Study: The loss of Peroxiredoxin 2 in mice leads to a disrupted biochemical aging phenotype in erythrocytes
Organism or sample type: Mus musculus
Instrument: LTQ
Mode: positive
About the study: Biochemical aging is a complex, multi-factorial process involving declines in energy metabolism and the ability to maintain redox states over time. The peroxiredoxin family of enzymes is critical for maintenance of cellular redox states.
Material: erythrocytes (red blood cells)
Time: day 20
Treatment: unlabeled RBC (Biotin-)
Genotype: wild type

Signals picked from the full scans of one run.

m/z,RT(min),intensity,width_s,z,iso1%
603.0,4.74,1.2e5,2,-,-
603.9,4.74,9.3e4,2,-,-
484.2,4.75,1.1e5,2,1,16
620.6,4.75,2.2e5,2,1,23
611.9,4.75,1.5e5,2,-,-
612.8,4.75,1.2e5,2,1,50
630.4,4.76,1.2e5,3,-,-
638.2,4.77,2.2e5,2,-,-
639.1,4.77,1.5e5,2,1,63
647.0,4.78,2.9e5,2,1,57
655.9,4.78,2.7e5,2,1,56
652.4,4.78,1.4e5,2,-,-
542.3,4.78,1.3e5,2,-,-
543.2,4.78,9.6e4,2,-,-
664.6,4.79,2.7e5,2,-,-
665.6,4.79,2.0e5,2,-,-
549.8,4.79,1.7e5,2,-,-
556.9,4.79,1.6e5,2,1,45
657.9,4.79,1.4e5,1,1,38
158.3,4.79,1.1e5,2,-,-
661.2,4.79,1.0e5,2,1,60
171.1,4.79,8.9e4,3,-,-
673.4,4.79,2.5e5,2,-,-
674.3,4.79,2.4e5,2,-,-
564.3,4.79,2.3e5,2,-,-
565.1,4.79,2.2e5,2,1,39
675.3,4.79,1.8e5,2,1,46
558.4,4.79,1.8e5,3,1,26
670.1,4.79,1.5e5,2,1,32
666.5,4.79,1.4e5,1,-,-
663.2,4.79,1.3e5,2,-,-
671.9,4.79,1.1e5,2,-,-
838.5,4.79,1.1e5,1,-,-
561.8,4.79,1.0e5,2,-,-
826.2,4.79,8.9e4,2,1,74
691.0,4.80,2.6e5,2,1,72
682.3,4.80,2.4e5,2,-,-
579.8,4.80,2.4e5,2,-,-
572.3,4.80,2.3e5,2,-,-
683.2,4.80,2.1e5,2,-,-
684.2,4.80,1.9e5,2,1,28
573.2,4.80,1.4e5,2,-,-
678.9,4.80,1.3e5,2,-,-
687.7,4.80,1.0e5,2,1,56
586.3,4.81,3.4e5,2,-,-
579.0,4.81,3.1e5,2,-,-
587.1,4.81,2.3e5,3,-,-
256.0,4.81,2.2e5,2,1,20
588.0,4.81,1.9e5,3,1,41
692.7,4.81,1.5e5,3,-,-
244.2,4.81,1.1e5,2,-,-
583.6,4.81,1.0e5,3,-,-
708.7,4.81,3.0e5,2,1,71
593.7,4.81,2.9e5,2,-,-
699.9,4.81,2.4e5,3,-,-
710.5,4.81,2.3e5,1,-,-
594.5,4.81,2.3e5,2,-,-
701.8,4.81,2.3e5,2,-,-
595.3,4.81,1.9e5,2,1,54
700.9,4.81,1.9e5,3,-,-
705.3,4.81,1.9e5,2,-,-
696.4,4.81,1.7e5,2,1,45
588.4,4.81,1.6e5,2,1,48
593.0,4.81,1.0e5,2,-,-
616.3,4.82,1.6e6,2,1,45
601.1,4.82,3.9e5,2,1,32
726.4,4.82,3.4e5,2,1,55
718.4,4.82,2.6e5,2,1,66
717.3,4.82,2.4e5,3,-,-
601.7,4.82,2.2e5,3,-,-
602.6,4.82,1.9e5,1,-,-
614.2,4.82,1.7e5,2,-,-
722.8,4.82,1.3e5,2,1,38
448.2,4.82,1.2e5,2,1,31
605.3,4.82,1.2e5,2,-,-
598.0,4.82,1.0e5,2,-,-
608.3,4.83,5.2e5,2,1,60
615.6,4.83,4.7e5,2,-,-
735.2,4.83,3.9e5,2,-,-
717.6,4.83,2.6e5,3,-,-
612.9,4.83,1.4e5,2,-,-
925.2,4.83,1.3e5,1,-,-
731.7,4.83,1.2e5,2,1,50
903.2,4.83,1.2e5,2,1,67
606.1,4.83,1.1e5,2,-,-
630.5,4.83,5.0e5,2,1,47
623.0,4.83,4.6e5,2,-,-
623.9,4.83,3.6e5,2,1,35
752.7,4.83,2.8e5,2,-,-
761.5,4.83,2.0e5,3,-,-
744.8,4.83,1.8e5,2,-,-
745.8,4.83,1.7e5,1,-,-
620.3,4.83,1.5e5,2,1,47
749.2,4.83,1.3e5,2,-,-
742.3,4.83,1.0e5,2,-,-
411.6,4.83,9.5e4,11,-,-
637.6,4.84,3.9e5,2,-,-
645.8,4.84,3.1e5,2,1,49
638.4,4.84,3.1e5,2,1,59
770.4,4.84,2.7e5,2,1,37
762.4,4.84,1.8e5,2,1,65
634.7,4.84,1.4e5,2,-,-
754.6,4.84,1.4e5,2,1,24
561.8,4.84,1.2e5,3,-,-
772.3,4.84,1.0e5,3,-,-
652.5,4.85,3.1e5,2,-,-
659.7,4.85,2.6e5,2,-,-
568.2,4.85,2.0e5,2,-,-
779.4,4.85,1.6e5,2,1,60
569.2,4.85,1.4e5,4,-,-
653.9,4.85,1.2e5,1,-,-
787.9,4.85,1.1e5,1,1,77
653.2,4.85,1.0e5,2,-,-
650.6,4.85,9.3e4,3,1,51
563.4,4.85,9.3e4,2,1,47
667.7,4.85,2.3e5,2,1,60
674.4,4.85,2.0e5,2,-,-
660.3,4.85,1.9e5,3,1,61
666.9,4.85,1.8e5,2,-,-
575.0,4.85,1.2e5,2,-,-
675.9,4.85,1.1e5,2,1,63
672.2,4.85,1.1e5,2,-,-
582.2,4.85,1.1e5,3,-,-
574.3,4.85,1.0e5,2,-,-
805.2,4.85,9.9e4,3,-,-
562.6,4.85,9.6e4,2,-,-
655.5,4.85,9.0e4,2,-,-
657.5,4.85,8.9e4,2,-,-
688.9,4.86,1.4e5,2,-,-
697.2,4.86,1.3e5,1,-,-
600.2,4.86,1.3e5,2,-,-
581.7,4.86,1.2e5,3,-,-
580.7,4.86,1.1e5,2,-,-
606.6,4.86,9.8e4,4,-,-
683.2,4.86,9.8e4,3,-,-
607.0,4.87,1.0e5,2,-,-
612.7,4.87,9.6e4,2,-,-
186.2,4.90,4.4e5,2,1,17
225.2,4.92,1.3e5,2,1,27
344.3,4.93,2.0e5,2,1,26
288.3,4.94,1.6e5,2,1,30
547.4,4.94,1.0e5,2,1,26
346.1,4.97,1.4e5,2,-,-
347.0,4.97,1.4e5,2,-,-
810.8,4.99,1.0e5,4,-,-
248.0,5.04,2.2e5,2,1,22
231.1,5.04,1.2e5,2,-,-
332.3,5.04,1.1e5,2,1,34
253.2,5.04,9.0e4,2,-,-
292.0,5.05,4.6e5,2,1,19
297.2,5.05,2.1e5,2,1,25
372.3,5.05,9.6e4,2,1,40
232.1,5.07,3.2e5,2,1,17
300.3,5.07,3.1e5,2,1,21
264.0,5.07,2.1e5,2,1,22
215.1,5.07,1.9e5,2,-,-
269.2,5.07,1.8e5,2,1,23
398.3,5.07,1.0e5,2,-,-
811.1,5.08,2.2e5,2,-,-
826.7,5.08,1.5e5,2,1,70
454.0,5.08,1.3e5,2,1,23
291.2,5.08,1.0e5,2,-,-
302.3,5.09,4.1e5,2,1,25
424.4,5.09,1.9e5,1,1,38
448.3,5.09,1.6e5,2,-,-
254.2,5.09,1.1e5,2,-,-
286.0,5.09,1.1e5,2,1,31
431.9,5.09,3.9e6,2,1,23
437.3,5.09,7.2e5,2,1,26
851.0,5.09,2.2e5,1,-,-
149.1,5.09,8.8e4,2,-,-
845.8,5.10,1.8e5,1,-,-
446.2,5.10,1.2e5,2,1,39
239.1,5.11,1.1e5,2,-,-
217.1,5.11,1.1e5,4,-,-
234.1,5.11,9.7e4,4,-,-
400.4,5.11,1.2e6,1,1,29
330.1,5.11,9.1e4,2,-,-
426.4,5.12,7.8e5,1,1,29
417.3,5.12,4.0e5,2,-,-
418.3,5.12,2.4e5,2,-,-
251.1,5.12,1.5e5,1,-,-
421.3,5.12,9.7e4,2,-,-
422.3,5.12,9.3e4,2,-,-
102.2,5.12,4.2e5,153,1,11
811.0,5.12,2.3e5,2,-,-
394.5,5.13,1.7e5,8,-,-
411.4,5.13,1.2e5,10,-,-
262.0,5.14,3.5e6,1,1,15
245.1,5.14,1.5e6,1,-,-
267.2,5.14,1.0e6,2,1,15
261.4,5.14,4.0e5,3,-,-
510.8,5.14,2.6e5,2,-,-
684.9,5.14,1.9e5,2,-,-
661.2,5.14,9.1e4,3,1,39
244.3,5.14,1.4e5,3,-,-
435.4,5.14,1.2e5,6,-,-
216.1,5.14,9.5e4,3,-,-
362.1,5.15,1.1e5,3,-,-
428.4,5.16,4.0e5,2,1,35
542.4,5.16,1.8e5,2,1,39
246.0,5.16,5.2e6,2,1,15
277.9,5.16,3.4e6,2,1,15
229.1,5.16,2.2e6,2,1,16
283.2,5.16,1.6e6,2,1,17
277.2,5.16,6.7e5,2,-,-
251.2,5.16,4.8e5,2,1,14
762.3,5.16,4.2e5,2,1,50
276.3,5.16,1.6e5,2,-,-
700.8,5.16,1.4e5,2,1,42
794.2,5.16,1.2e5,2,1,52
260.0,5.16,1.1e5,2,-,-
695.5,5.16,8.8e4,3,-,-
732.3,5.18,1.9e5,2,-,-
354.2,5.18,1.4e7,2,1,19
359.3,5.18,6.0e6,2,1,20
336.9,5.18,8.8e5,2,1,21
336.2,5.18,2.2e5,4,-,-
389.3,5.19,2.0e5,2,1,37
324.4,5.19,2.5e7,2,1,22
346.3,5.19,2.6e6,3,1,23
647.1,5.19,2.3e6,1,1,49
764.2,5.19,3.3e5,2,1,38
377.1,5.19,2.7e5,2,-,-
384.2,5.19,2.5e5,3,-,-
376.2,5.19,1.4e5,2,-,-
323.6,5.20,3.3e6,2,-,-
669.2,5.20,1.6e6,2,1,42
746.3,5.20,1.3e6,2,1,43
377.6,5.20,3.7e5,2,1,22
668.3,5.20,3.3e5,2,-,-
322.5,5.20,2.7e5,2,-,-
340.8,5.20,2.3e5,1,-,-
345.4,5.20,2.2e5,2,-,-
645.5,5.20,1.9e5,2,-,-
779.2,5.20,1.4e5,3,1,39
382.3,5.21,9.3e4,2,-,-
760.4,5.22,1.8e5,2,1,37
660.4,5.23,9.3e4,2,-,-
811.2,5.23,2.7e5,2,1,73
375.3,5.23,1.8e5,5,-,-
260.0,5.24,3.7e5,2,1,20
297.3,5.24,1.8e5,2,1,22
243.2,5.24,1.8e5,2,-,-
367.3,5.24,1.4e5,2,-,-
258.1,5.24,1.2e5,2,-,-
362.2,5.24,1.1e5,2,-,-
358.1,5.24,9.3e4,3,-,-
259.3,5.24,9.2e4,4,-,-
774.4,5.25,2.9e5,2,1,42
546.3,5.25,1.0e5,2,-,-
365.3,5.25,9.6e4,2,-,-
834.7,5.26,1.1e5,4,-,-
272.1,5.26,1.1e5,2,-,-
322.3,5.27,1.9e5,2,-,-
329.2,5.27,1.5e5,2,-,-
439.7,5.27,1.4e5,4,-,-
371.9,5.27,1.3e5,2,-,-
329.9,5.28,6.3e5,2,1,25
423.1,5.28,4.7e5,4,1,33
335.2,5.28,2.0e5,2,-,-
313.0,5.28,1.9e5,2,1,27
482.0,5.28,1.2e5,3,-,-
747.6,5.28,1.1e5,2,1,61
867.1,5.28,9.6e4,3,1,62
863.0,5.29,2.9e5,4,1,57
445.4,5.29,2.0e5,6,1,34
435.9,5.29,1.8e5,4,-,-
290.1,5.29,1.6e5,2,-,-
857.1,5.29,1.5e5,4,-,-
273.2,5.29,9.7e4,2,-,-
279.0,5.29,8.1e5,2,1,18
337.9,5.29,1.9e5,2,1,27
422.5,5.29,1.2e5,4,-,-
438.9,5.29,1.1e5,4,-,-
295.3,5.29,8.9e4,3,-,-
419.1,5.30,1.3e6,4,1,24
858.4,5.30,2.8e5,3,-,-
301.2,5.30,2.0e5,2,-,-
852.6,5.30,1.2e5,6,-,-
854.9,5.30,1.1e5,2,1,80
436.9,5.30,1.1e5,4,-,-
719.1,5.30,1.0e5,3,-,-
376.2,5.30,9.6e4,3,-,-
441.3,5.31,3.6e5,5,1,30
399.2,5.31,2.2e5,2,-,-
835.1,5.31,1.9e5,5,1,44
311.3,5.31,1.9e5,2,1,31
853.0,5.31,1.7e5,4,-,-
386.2,5.31,1.1e5,2,-,-
305.3,5.31,1.0e5,2,-,-
829.5,5.31,9.9e4,5,1,70
728.9,5.31,9.3e4,2,-,-
274.1,5.31,6.0e5,2,1,18
859.0,5.31,4.2e5,4,1,61
435.2,5.31,2.9e5,4,-,-
257.2,5.31,2.2e5,2,-,-
273.5,5.31,1.6e5,2,-,-
306.0,5.31,1.2e5,2,-,-
433.7,5.31,1.1e5,4,-,-
478.0,5.32,2.4e5,5,1,35
853.5,5.32,2.0e5,4,1,56
434.3,5.33,1.2e5,6,-,-
417.3,5.33,2.9e5,3,-,-
810.2,5.33,1.4e5,8,-,-
375.4,5.33,1.4e5,2,-,-
433.3,5.33,1.3e5,6,-,-
412.0,5.33,1.0e5,12,-,-
440.1,5.33,9.0e4,3,-,-
381.3,5.34,1.1e5,3,-,-
400.1,5.35,5.6e5,2,-,-
405.3,5.35,1.7e5,2,-,-
290.1,5.35,1.6e5,3,-,-
401.3,5.36,3.9e5,3,1,30
454.0,5.36,1.4e5,13,-,-
396.1,5.37,1.1e6,3,1,26
610.3,5.37,9.6e4,7,-,-
550.7,5.37,2.4e5,1,1,40
380.2,5.37,2.0e5,2,-,-
302.1,5.37,1.4e5,2,-,-
344.1,5.37,1.4e5,2,-,-
288.1,5.37,1.3e5,2,-,-
385.3,5.37,9.7e4,4,-,-
382.2,5.37,9.0e4,5,-,-
520.1,5.38,5.3e5,2,1,38
525.4,5.38,2.7e5,2,-,-
304.1,5.38,1.8e5,2,-,-
804.7,5.39,1.0e5,5,1,78
214.3,5.40,2.6e5,1,1,18
348.1,5.40,9.3e4,2,-,-
472.1,5.41,7.7e5,2,1,24
410.2,5.41,1.0e5,9,-,-
525.4,5.42,2.4e5,3,-,-
477.5,5.42,2.2e5,2,-,-
380.2,5.42,1.7e5,1,-,-
782.5,5.42,1.3e5,3,1,43
400.2,5.42,1.3e5,2,-,-
526.1,5.43,1.1e6,2,1,34
548.3,5.43,1.8e5,2,1,30
302.1,5.43,9.8e4,2,-,-
502.2,5.44,2.4e6,2,1,26
470.2,5.44,4.0e5,2,1,23
524.3,5.44,3.5e5,2,-,-
544.3,5.44,2.9e5,2,1,37
475.4,5.44,9.6e4,2,-,-
520.3,5.44,3.2e5,2,1,32
450.2,5.44,1.2e5,2,1,23
542.4,5.44,1.2e5,2,-,-
438.3,5.44,9.2e4,2,-,-
478.2,5.45,1.3e5,4,1,28
318.2,5.45,1.2e5,3,-,-
766.4,5.45,9.1e4,3,-,-
814.5,5.46,1.3e5,9,-,-
654.0,5.46,1.1e5,2,1,41
722.4,5.46,1.0e5,2,1,58
414.2,5.46,9.5e5,2,1,27
528.2,5.46,3.0e5,2,1,28
590.4,5.46,3.0e5,2,1,42
426.1,5.46,2.9e5,3,-,-
634.5,5.46,2.1e5,3,1,62
678.4,5.46,1.6e5,2,1,42
530.2,5.46,1.3e5,1,1,25
595.4,5.46,1.3e5,2,1,32
431.4,5.46,1.1e5,3,-,-
639.5,5.46,1.1e5,2,1,30
458.2,5.47,6.7e5,1,1,31
546.3,5.47,4.4e5,1,1,29
463.4,5.47,4.2e5,2,1,28
507.4,5.47,2.9e5,2,1,36
551.5,5.47,2.0e5,2,1,49
382.2,5.47,1.8e5,1,1,37
419.3,5.48,4.0e5,3,-,-
828.6,5.48,3.4e5,2,1,22
370.2,5.48,1.7e5,2,1,26
413.6,5.48,1.2e5,4,-,-
830.7,5.48,1.1e5,2,1,67
307.0,5.48,1.1e6,2,1,23
470.2,5.48,7.2e5,2,1,29
365.8,5.48,3.9e5,1,-,-
323.5,5.48,3.4e5,2,-,-
329.2,5.48,3.3e5,2,-,-
322.4,5.48,1.3e5,2,-,-
475.4,5.48,1.1e5,2,-,-
812.5,5.50,5.8e5,9,1,55
811.5,5.50,2.4e5,11,-,-
302.1,5.50,9.8e4,2,-,-
411.3,5.51,1.3e5,25,-,-
428.1,5.51,9.1e5,3,1,25
496.3,5.51,4.8e5,2,1,26
454.1,5.51,3.0e5,2,1,29
425.6,5.51,2.8e5,2,-,-
420.2,5.51,1.8e5,2,-,-
518.3,5.51,1.6e5,2,-,-
472.2,5.51,1.1e5,4,-,-
433.4,5.52,2.5e5,2,1,31
427.4,5.52,1.8e5,2,-,-
362.0,5.53,3.8e5,3,1,26
522.4,5.53,2.1e5,2,1,29
367.3,5.53,1.4e5,3,1,33
722.2,5.53,1.0e5,5,-,-
